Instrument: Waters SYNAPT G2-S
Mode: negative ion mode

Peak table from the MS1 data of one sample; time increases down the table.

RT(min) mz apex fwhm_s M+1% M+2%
7.60 361.217 1.3e3 12 - -
7.60 447.252 1.0e3 35 - -
7.60 335.184 5.6e2 28 - -
7.60 481.272 4.4e2 43 - -
7.60 206.898 3.3e2 92 - -
7.66 393.187 1.0e3 33 - -
7.66 361.161 8.5e2 15 - -
7.66 465.202 7.5e2 32 - -
7.66 180.972 7.5e2 36 - -
7.66 473.267 6.5e2 28 - -
7.66 183.011 2.4e2 36 - -
7.66 483.291 1.9e2 25 - -
7.72 279.612 9.3e2 32 - -
7.72 257.173 8.8e2 20 - -
7.72 393.166 8.0e2 36 - -
7.72 289.616 7.0e2 51 23 -
7.72 327.216 2.2e2 28 - -
7.72 194.923 2.2e2 125 - -
7.86 441.245 8.6e2 12 - -
7.86 177.903 3.5e2 56 - -
7.86 600.217 3.5e2 41 - -
7.93 150.915 4.8e2 87 - -
7.93 157.931 1.6e2 48 - -
7.99 395.242 2.5e2 71 - -
7.99 137.024 2.3e2 36 - -
8.07 485.271 6.9e2 15 - -
8.07 102.949 5.1e2 121 - -
8.13 196.920 2.5e2 69 - -
8.19 285.204 4.1e2 28 - -
8.19 179.055 2.1e2 56 - -
8.19 330.875 1.6e2 68 - -
8.26 447.230 1.2e3 23 - -
8.26 192.928 5.1e2 108 - -
8.26 104.953 1.2e2 33 - -
8.32 343.245 1.2e3 21 - -
8.32 315.251 1.1e3 16 - -
8.32 311.220 7.0e2 20 - -
8.32 327.176 3.4e2 31 - -
8.32 411.232 3.4e2 36 - -
8.32 241.179 3.1e2 84 - -
